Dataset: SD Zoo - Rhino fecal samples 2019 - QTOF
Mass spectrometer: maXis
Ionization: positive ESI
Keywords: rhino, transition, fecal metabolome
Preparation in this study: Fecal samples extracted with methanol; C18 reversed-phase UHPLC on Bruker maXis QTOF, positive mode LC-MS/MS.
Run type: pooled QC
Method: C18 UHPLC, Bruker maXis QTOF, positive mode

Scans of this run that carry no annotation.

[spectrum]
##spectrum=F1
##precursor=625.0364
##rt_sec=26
mz=622.029 int=100; mz=623.032 int=20; mz=540.006 int=12; mz=477.989 int=5; mz=558.016 int=4

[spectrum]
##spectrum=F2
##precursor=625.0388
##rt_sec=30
mz=622.029 int=100; mz=623.031 int=19; mz=540.006 int=14; mz=477.990 int=5

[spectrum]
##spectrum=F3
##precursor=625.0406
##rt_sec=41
mz=622.029 int=100; mz=623.033 int=20; mz=540.007 int=13; mz=477.990 int=5; mz=558.017 int=4

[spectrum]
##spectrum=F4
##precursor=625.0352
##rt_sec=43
mz=622.029 int=100; mz=623.032 int=19; mz=540.007 int=13; mz=477.990 int=5; mz=558.017 int=5

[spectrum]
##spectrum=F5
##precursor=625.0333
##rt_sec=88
mz=622.029 int=100; mz=623.032 int=20; mz=540.007 int=13; mz=477.990 int=5; mz=558.017 int=4

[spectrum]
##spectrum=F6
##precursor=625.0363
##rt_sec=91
mz=622.029 int=100; mz=623.032 int=21; mz=540.007 int=13; mz=477.990 int=5; mz=558.016 int=4

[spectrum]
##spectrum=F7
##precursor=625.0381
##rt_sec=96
mz=622.029 int=100; mz=623.032 int=20; mz=540.006 int=12; mz=477.990 int=5; mz=558.016 int=4

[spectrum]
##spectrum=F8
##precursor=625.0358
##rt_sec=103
mz=622.029 int=100; mz=623.032 int=20; mz=540.007 int=13; mz=477.990 int=5; mz=558.017 int=4

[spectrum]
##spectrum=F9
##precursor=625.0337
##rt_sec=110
mz=622.029 int=100; mz=623.031 int=21; mz=540.007 int=13; mz=477.990 int=5; mz=558.017 int=4

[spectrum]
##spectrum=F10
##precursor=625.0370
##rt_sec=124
mz=622.029 int=100; mz=623.032 int=20; mz=540.006 int=12; mz=477.990 int=5

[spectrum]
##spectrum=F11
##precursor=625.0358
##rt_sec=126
mz=622.029 int=100; mz=623.032 int=20; mz=540.006 int=13; mz=477.989 int=5; mz=558.018 int=4

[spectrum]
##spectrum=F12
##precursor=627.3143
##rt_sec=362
mz=624.033 int=100; mz=625.044 int=16; mz=123.045 int=15; mz=197.080 int=15; mz=209.079 int=11; mz=223.094 int=9; mz=253.104 int=9; mz=179.067 int=9; mz=193.083 int=9; mz=183.062 int=8

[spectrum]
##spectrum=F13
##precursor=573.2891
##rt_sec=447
mz=123.041 int=100; mz=137.058 int=58; mz=181.088 int=53; mz=237.109 int=53; mz=255.117 int=51; mz=209.079 int=42; mz=267.123 int=40; mz=179.102 int=38; mz=329.152 int=36; mz=573.297 int=33

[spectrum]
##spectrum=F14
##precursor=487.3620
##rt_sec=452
mz=487.362 int=100; mz=123.042 int=10; mz=123.080 int=7; mz=211.095 int=6; mz=137.059 int=5; mz=283.116 int=5; mz=209.076 int=5; mz=111.078 int=4; mz=153.089 int=4; mz=329.155 int=4

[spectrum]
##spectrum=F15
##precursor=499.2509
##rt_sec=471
mz=181.082 int=100; mz=123.042 int=97; mz=179.068 int=75; mz=237.108 int=75; mz=295.150 int=60; mz=193.085 int=50; mz=209.075 int=49; mz=255.123 int=48; mz=137.056 int=48; mz=195.097 int=47

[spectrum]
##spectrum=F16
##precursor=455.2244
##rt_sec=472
mz=137.057 int=100; mz=123.043 int=95; mz=269.134 int=73; mz=181.087 int=69; mz=209.078 int=69; mz=121.103 int=66; mz=267.120 int=65; mz=109.100 int=51; mz=453.204 int=51; mz=325.165 int=49

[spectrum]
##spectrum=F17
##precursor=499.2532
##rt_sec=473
mz=237.111 int=100; mz=123.043 int=82; mz=137.057 int=75; mz=195.098 int=65; mz=181.084 int=60; mz=209.083 int=57; mz=179.103 int=52; mz=251.126 int=51; mz=139.073 int=47; mz=235.096 int=46

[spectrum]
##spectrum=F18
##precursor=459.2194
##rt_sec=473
mz=457.349 int=100; mz=123.041 int=16; mz=183.063 int=12; mz=137.059 int=10; mz=179.069 int=9; mz=255.121 int=8; mz=237.106 int=7; mz=197.079 int=6; mz=123.082 int=6; mz=269.138 int=6

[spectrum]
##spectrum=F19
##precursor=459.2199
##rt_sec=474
mz=457.349 int=100; mz=137.057 int=16; mz=123.041 int=15; mz=183.063 int=12; mz=123.080 int=9; mz=255.120 int=8; mz=209.077 int=8; mz=181.083 int=8; mz=121.064 int=7; mz=138.066 int=7

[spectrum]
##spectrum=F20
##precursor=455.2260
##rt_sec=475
mz=123.042 int=100; mz=137.055 int=87; mz=209.078 int=82; mz=237.109 int=62; mz=181.086 int=55; mz=183.064 int=44; mz=210.083 int=43; mz=197.079 int=43; mz=251.129 int=39; mz=269.136 int=37

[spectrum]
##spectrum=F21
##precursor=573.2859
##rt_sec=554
mz=123.042 int=100; mz=181.083 int=63; mz=197.079 int=45; mz=571.472 int=45; mz=195.098 int=38; mz=311.151 int=37; mz=295.153 int=36; mz=237.110 int=35; mz=255.122 int=35; mz=137.058 int=32

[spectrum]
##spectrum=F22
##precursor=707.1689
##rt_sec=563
mz=707.168 int=100; mz=123.041 int=21; mz=197.080 int=18; mz=329.154 int=17; mz=255.120 int=16; mz=137.058 int=13; mz=705.376 int=11; mz=181.085 int=11; mz=387.203 int=11; mz=311.147 int=10

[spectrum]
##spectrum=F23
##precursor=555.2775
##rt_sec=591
mz=123.041 int=100; mz=237.108 int=80; mz=181.084 int=60; mz=137.058 int=48; mz=193.084 int=45; mz=197.077 int=42; mz=223.095 int=35; mz=179.066 int=30; mz=195.100 int=28; mz=295.116 int=28

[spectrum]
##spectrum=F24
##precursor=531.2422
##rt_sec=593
mz=529.459 int=100; mz=123.043 int=46; mz=197.078 int=42; mz=181.083 int=38; mz=137.059 int=34; mz=255.119 int=27; mz=193.086 int=21; mz=209.079 int=16; mz=179.070 int=16; mz=211.094 int=15

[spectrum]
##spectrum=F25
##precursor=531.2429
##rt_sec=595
mz=529.461 int=100; mz=123.042 int=84; mz=255.121 int=44; mz=137.059 int=34; mz=197.079 int=30; mz=237.110 int=27; mz=181.083 int=26; mz=179.068 int=23; mz=251.126 int=21; mz=271.115 int=19

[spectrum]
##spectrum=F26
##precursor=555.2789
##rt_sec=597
mz=123.043 int=100; mz=181.084 int=67; mz=237.111 int=56; mz=295.151 int=46; mz=137.057 int=46; mz=195.098 int=38; mz=251.124 int=37; mz=255.121 int=34; mz=209.079 int=32; mz=197.077 int=30

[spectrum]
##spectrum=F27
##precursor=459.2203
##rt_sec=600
mz=123.042 int=100; mz=255.120 int=74; mz=181.083 int=56; mz=269.135 int=55; mz=137.057 int=52; mz=197.079 int=47; mz=183.064 int=44; mz=165.052 int=30; mz=329.155 int=30; mz=121.064 int=25

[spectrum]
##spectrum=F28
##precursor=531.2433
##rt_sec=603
mz=123.041 int=100; mz=181.083 int=66; mz=255.120 int=64; mz=529.457 int=59; mz=197.078 int=58; mz=137.057 int=50; mz=237.108 int=44; mz=195.100 int=36; mz=251.124 int=34; mz=209.077 int=28

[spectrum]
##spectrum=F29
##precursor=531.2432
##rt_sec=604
mz=123.041 int=100; mz=197.079 int=55; mz=181.085 int=45; mz=137.058 int=44; mz=529.462 int=41; mz=255.119 int=36; mz=209.079 int=30; mz=237.109 int=28; mz=529.419 int=28; mz=195.100 int=28

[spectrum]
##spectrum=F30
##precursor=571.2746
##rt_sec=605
mz=123.042 int=100; mz=181.085 int=69; mz=195.100 int=66; mz=197.079 int=57; mz=237.107 int=53; mz=209.078 int=49; mz=255.122 int=49; mz=137.058 int=42; mz=295.153 int=42; mz=311.146 int=39

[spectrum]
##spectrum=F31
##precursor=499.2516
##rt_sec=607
mz=123.042 int=100; mz=181.084 int=73; mz=237.109 int=73; mz=137.057 int=64; mz=197.078 int=54; mz=195.100 int=52; mz=179.067 int=45; mz=295.151 int=45; mz=235.131 int=44; mz=177.089 int=42

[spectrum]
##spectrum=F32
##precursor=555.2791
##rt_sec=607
mz=123.042 int=100; mz=181.084 int=64; mz=195.100 int=62; mz=237.110 int=60; mz=137.057 int=46; mz=295.151 int=42; mz=251.125 int=41; mz=197.077 int=38; mz=267.121 int=38; mz=211.093 int=30

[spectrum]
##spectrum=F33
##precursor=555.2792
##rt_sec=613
mz=123.043 int=100; mz=237.110 int=62; mz=195.100 int=60; mz=295.150 int=52; mz=137.057 int=51; mz=251.126 int=48; mz=197.078 int=48; mz=181.085 int=43; mz=193.083 int=43; mz=553.295 int=42

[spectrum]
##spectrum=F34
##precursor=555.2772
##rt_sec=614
mz=123.041 int=100; mz=181.084 int=70; mz=237.110 int=61; mz=295.151 int=57; mz=137.056 int=43; mz=195.098 int=42; mz=235.132 int=34; mz=251.125 int=32; mz=209.078 int=32; mz=197.079 int=32

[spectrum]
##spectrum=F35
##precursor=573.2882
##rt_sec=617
mz=123.042 int=100; mz=197.078 int=66; mz=255.121 int=65; mz=237.109 int=60; mz=329.158 int=59; mz=181.082 int=59; mz=195.099 int=45; mz=295.150 int=41; mz=571.507 int=40; mz=137.057 int=39

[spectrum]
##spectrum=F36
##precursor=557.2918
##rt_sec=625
mz=181.084 int=100; mz=123.042 int=99; mz=237.109 int=66; mz=195.098 int=45; mz=255.119 int=45; mz=209.078 int=40; mz=295.153 int=36; mz=137.058 int=33; mz=235.131 int=33; mz=253.105 int=33

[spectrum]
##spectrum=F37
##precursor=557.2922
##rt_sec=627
mz=123.042 int=100; mz=181.084 int=81; mz=237.110 int=75; mz=195.099 int=56; mz=223.091 int=56; mz=197.079 int=55; mz=137.058 int=50; mz=295.152 int=48; mz=557.294 int=43; mz=253.104 int=43

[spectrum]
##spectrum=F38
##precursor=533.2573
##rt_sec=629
mz=123.042 int=100; mz=181.084 int=64; mz=255.120 int=61; mz=137.057 int=50; mz=531.484 int=50; mz=197.079 int=45; mz=209.079 int=37; mz=211.095 int=30; mz=531.367 int=28; mz=531.436 int=27

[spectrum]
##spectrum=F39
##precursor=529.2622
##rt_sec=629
mz=123.042 int=100; mz=255.120 int=54; mz=209.078 int=49; mz=267.120 int=48; mz=137.059 int=45; mz=237.111 int=42; mz=197.078 int=40; mz=181.085 int=37; mz=251.124 int=36; mz=179.068 int=33

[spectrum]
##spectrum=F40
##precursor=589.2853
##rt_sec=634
mz=123.042 int=100; mz=197.079 int=64; mz=255.121 int=61; mz=181.083 int=60; mz=329.155 int=42; mz=137.058 int=42; mz=237.108 int=37; mz=195.100 int=37; mz=587.496 int=34; mz=295.152 int=32

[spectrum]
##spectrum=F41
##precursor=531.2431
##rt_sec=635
mz=123.042 int=100; mz=255.121 int=59; mz=137.058 int=53; mz=181.083 int=43; mz=197.079 int=38; mz=267.119 int=32; mz=237.110 int=29; mz=193.085 int=27; mz=195.099 int=27; mz=179.068 int=27

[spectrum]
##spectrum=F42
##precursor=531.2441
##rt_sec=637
mz=123.042 int=100; mz=255.122 int=76; mz=197.078 int=58; mz=181.085 int=57; mz=137.058 int=52; mz=209.079 int=50; mz=211.095 int=42; mz=267.120 int=35; mz=195.100 int=29; mz=529.266 int=28

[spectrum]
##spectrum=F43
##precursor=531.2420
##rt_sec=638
mz=123.041 int=100; mz=181.083 int=58; mz=197.079 int=55; mz=255.119 int=47; mz=137.058 int=46; mz=211.096 int=35; mz=195.100 int=30; mz=209.077 int=29; mz=269.139 int=26; mz=183.062 int=25

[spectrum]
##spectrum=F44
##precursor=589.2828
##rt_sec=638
mz=123.041 int=100; mz=181.085 int=83; mz=137.057 int=67; mz=237.110 int=61; mz=197.080 int=60; mz=255.120 int=58; mz=329.157 int=55; mz=195.101 int=43; mz=121.062 int=31; mz=587.305 int=30

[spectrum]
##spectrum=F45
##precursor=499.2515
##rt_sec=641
mz=123.042 int=100; mz=181.084 int=85; mz=237.109 int=82; mz=255.121 int=56; mz=193.082 int=51; mz=223.094 int=49; mz=179.067 int=49; mz=197.078 int=47; mz=295.153 int=46; mz=137.059 int=46

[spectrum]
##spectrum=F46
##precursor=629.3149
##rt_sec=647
mz=123.042 int=100; mz=181.084 int=68; mz=329.158 int=65; mz=137.057 int=49; mz=195.099 int=48; mz=255.118 int=44; mz=197.078 int=43; mz=237.111 int=40; mz=209.081 int=37; mz=311.148 int=36

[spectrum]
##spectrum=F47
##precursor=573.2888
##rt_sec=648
mz=123.042 int=100; mz=237.111 int=44; mz=197.079 int=36; mz=329.158 int=35; mz=255.122 int=33; mz=181.084 int=31; mz=209.078 int=31; mz=137.059 int=31; mz=195.100 int=29; mz=295.153 int=27

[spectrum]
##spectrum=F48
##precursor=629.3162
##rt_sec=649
mz=123.042 int=100; mz=329.158 int=73; mz=137.059 int=63; mz=255.121 int=55; mz=197.078 int=52; mz=195.099 int=50; mz=181.084 int=49; mz=311.148 int=45; mz=209.078 int=43; mz=237.108 int=43

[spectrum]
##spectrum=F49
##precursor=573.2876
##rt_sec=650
mz=123.042 int=100; mz=181.083 int=74; mz=195.100 int=66; mz=255.121 int=60; mz=329.157 int=54; mz=237.110 int=48; mz=197.078 int=48; mz=137.057 int=47; mz=295.152 int=35; mz=253.141 int=33

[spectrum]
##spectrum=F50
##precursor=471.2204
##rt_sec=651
mz=123.042 int=100; mz=209.080 int=45; mz=181.084 int=45; mz=237.109 int=40; mz=223.094 int=37; mz=197.078 int=36; mz=267.121 int=36; mz=193.085 int=32; mz=195.098 int=27; mz=255.121 int=24

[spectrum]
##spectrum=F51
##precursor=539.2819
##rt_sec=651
mz=123.041 int=100; mz=181.084 int=75; mz=237.110 int=63; mz=209.079 int=53; mz=539.280 int=49; mz=195.099 int=48; mz=295.151 int=44; mz=197.077 int=41; mz=193.083 int=39; mz=137.058 int=39

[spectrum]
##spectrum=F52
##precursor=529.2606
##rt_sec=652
mz=123.042 int=100; mz=209.077 int=55; mz=181.083 int=51; mz=197.079 int=50; mz=255.120 int=32; mz=137.057 int=31; mz=211.094 int=29; mz=193.084 int=28; mz=529.266 int=25; mz=237.112 int=25

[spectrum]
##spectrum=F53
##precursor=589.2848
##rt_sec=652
mz=123.041 int=100; mz=197.077 int=56; mz=137.058 int=52; mz=181.084 int=52; mz=255.122 int=50; mz=329.155 int=49; mz=195.099 int=42; mz=237.110 int=41; mz=209.078 int=34; mz=211.094 int=27

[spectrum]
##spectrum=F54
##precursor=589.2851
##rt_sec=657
mz=123.042 int=100; mz=197.079 int=74; mz=255.120 int=70; mz=181.082 int=64; mz=329.158 int=63; mz=137.058 int=57; mz=237.109 int=50; mz=195.099 int=37; mz=587.308 int=37; mz=209.077 int=34

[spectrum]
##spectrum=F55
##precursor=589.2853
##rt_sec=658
mz=123.043 int=100; mz=255.120 int=71; mz=181.083 int=69; mz=137.057 int=56; mz=197.079 int=44; mz=329.157 int=44; mz=237.110 int=39; mz=195.099 int=35; mz=209.079 int=34; mz=251.125 int=33

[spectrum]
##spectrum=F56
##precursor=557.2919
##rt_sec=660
mz=123.041 int=100; mz=181.083 int=85; mz=237.110 int=66; mz=197.078 int=53; mz=137.057 int=52; mz=195.099 int=52; mz=255.121 int=52; mz=295.150 int=39; mz=235.130 int=36; mz=555.281 int=35

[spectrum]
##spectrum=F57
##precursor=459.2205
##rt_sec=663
mz=123.042 int=100; mz=255.121 int=76; mz=181.084 int=45; mz=137.057 int=44; mz=197.078 int=39; mz=183.062 int=37; mz=269.137 int=34; mz=195.102 int=21; mz=193.084 int=19; mz=237.111 int=18

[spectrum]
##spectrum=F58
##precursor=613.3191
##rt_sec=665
mz=123.041 int=100; mz=237.108 int=65; mz=181.083 int=65; mz=329.155 int=47; mz=313.163 int=46; mz=255.119 int=43; mz=137.057 int=43; mz=311.144 int=40; mz=209.078 int=40; mz=295.152 int=39

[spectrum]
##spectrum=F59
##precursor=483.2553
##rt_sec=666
mz=237.110 int=100; mz=123.042 int=86; mz=181.084 int=72; mz=295.149 int=62; mz=209.079 int=48; mz=195.099 int=47; mz=235.131 int=46; mz=223.094 int=43; mz=179.069 int=43; mz=351.179 int=43

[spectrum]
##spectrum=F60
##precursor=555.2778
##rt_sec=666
mz=123.042 int=100; mz=181.085 int=71; mz=295.151 int=63; mz=237.109 int=59; mz=137.057 int=56; mz=223.096 int=45; mz=179.069 int=43; mz=255.122 int=38; mz=197.077 int=37; mz=209.079 int=35
